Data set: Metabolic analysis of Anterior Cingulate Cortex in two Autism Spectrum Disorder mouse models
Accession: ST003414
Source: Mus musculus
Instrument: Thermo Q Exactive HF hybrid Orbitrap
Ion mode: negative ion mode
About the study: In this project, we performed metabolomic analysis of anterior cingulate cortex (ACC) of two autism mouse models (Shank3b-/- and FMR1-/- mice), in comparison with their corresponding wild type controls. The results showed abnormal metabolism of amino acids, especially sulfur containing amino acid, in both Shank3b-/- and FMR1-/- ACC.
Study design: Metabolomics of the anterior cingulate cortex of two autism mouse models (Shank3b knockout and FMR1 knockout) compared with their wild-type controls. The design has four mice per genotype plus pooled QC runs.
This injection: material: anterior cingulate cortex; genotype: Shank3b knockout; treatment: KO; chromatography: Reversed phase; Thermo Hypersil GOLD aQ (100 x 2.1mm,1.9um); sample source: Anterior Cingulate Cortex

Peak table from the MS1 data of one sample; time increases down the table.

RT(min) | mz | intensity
13.71 | 294.2446 | 8.0e5
13.71 | 163.0403 | 4.7e5
13.71 | 285.2443 | 3.9e5
13.71 | 313.1489 | 1.9e5
13.72 | 150.0240 | 2.0e5
13.72 | 327.1646 | 1.9e5
13.72 | 115.9163 | 1.5e5
13.72 | 335.1904 | 1.0e5
13.74 | 389.2012 | 1.1e5
13.75 | 165.0414 | 1.1e6
13.75 | 149.0101 | 9.1e5
13.75 | 343.2287 | 7.1e5
13.75 | 309.1750 | 2.4e5
13.75 | 381.2515 | 1.3e5
13.76 | 278.2496 | 3.4e5
13.76 | 315.2549 | 2.1e5
13.76 | 166.0410 | 1.3e5
13.76 | 396.1863 | 1.1e5
13.78 | 257.2128 | 1.1e6
13.78 | 654.4216 | 3.2e5
13.79 | 429.2768 | 3.9e5
13.79 | 381.2368 | 2.8e5
13.79 | 640.4054 | 1.8e5
13.79 | 540.3779 | 1.8e5
13.79 | 297.0480 | 1.5e5
13.79 | 116.9520 | 1.4e5
13.79 | 591.4142 | 1.3e5
13.79 | 369.1381 | 1.2e5
13.81 | 287.2235 | 2.1e5
13.82 | 345.2442 | 1.9e5
13.82 | 238.0379 | 1.6e5
13.82 | 291.1973 | 1.1e5
13.83 | 537.6666 | 2.8e5
13.85 | 234.1506 | 3.1e5
13.85 | 383.1395 | 1.2e5
13.86 | 525.6666 | 4.4e5
13.86 | 301.2181 | 2.7e5
13.86 | 151.0203 | 2.7e5
13.86 | 323.2603 | 1.9e5
13.86 | 1063.7697 | 1.2e5
13.86 | 247.0597 | 1.0e5
13.86 | 279.1641 | 9.7e4
13.86 | 237.1867 | 2.3e5
13.86 | 307.1954 | 2.0e5
13.86 | 398.2675 | 1.3e5
13.88 | 165.0359 | 1.2e5
13.88 | 293.2131 | 9.6e5
13.88 | 115.8977 | 2.4e5
13.88 | 321.2439 | 2.3e5
13.88 | 495.3816 | 1.6e5
13.90 | 347.2601 | 5.5e5
13.90 | 945.6859 | 2.7e5
13.90 | 1064.1465 | 2.1e5
13.90 | 1216.3115 | 1.9e5
13.90 | 945.5728 | 1.7e5
13.90 | 397.2361 | 1.3e5
13.90 | 1419.0321 | 1.1e5
13.90 | 952.4637 | 9.5e4
13.91 | 1064.2721 | 4.8e5
13.91 | 314.2340 | 3.7e5
13.91 | 1064.0229 | 2.4e5
13.91 | 1216.1690 | 2.0e5
13.91 | 1063.8958 | 1.9e5
13.91 | 946.0188 | 1.9e5
13.91 | 1216.4551 | 1.8e5
13.91 | 115.9258 | 1.8e5
13.91 | 945.4631 | 1.7e5
13.91 | 186.9741 | 1.1e5
13.93 | 517.3547 | 3.2e5
13.93 | 115.9439 | 3.0e5
13.93 | 412.3190 | 2.9e5
13.93 | 1216.0231 | 2.1e5
13.93 | 1216.5991 | 1.6e5
13.95 | 321.1754 | 2.6e5
13.95 | 306.9079 | 1.4e5
13.95 | 381.2598 | 1.3e5
13.95 | 279.1975 | 1.1e5
13.95 | 547.3865 | 9.8e4
13.96 | 393.1726 | 5.7e5
13.96 | 381.3501 | 4.4e5
13.96 | 471.3351 | 3.5e5
13.96 | 281.2128 | 3.3e5
13.96 | 645.3280 | 2.0e5
13.96 | 487.1326 | 1.9e5
13.96 | 488.1308 | 1.8e5
13.96 | 427.0892 | 1.7e5
13.96 | 440.0416 | 1.6e5
13.96 | 633.3698 | 1.5e5
13.96 | 489.1284 | 1.1e5
13.96 | 475.3444 | 9.8e4
13.97 | 341.2132 | 3.1e5
13.97 | 365.1786 | 1.4e5
13.97 | 442.0374 | 9.5e4
13.97 | 223.0073 | 9.5e4
13.99 | 343.2286 | 5.5e5
13.99 | 890.5944 | 2.5e5
13.99 | 282.2529 | 9.7e4
14.00 | 327.1645 | 1.1e6
14.00 | 275.1692 | 1.1e6
14.00 | 257.2127 | 7.2e5
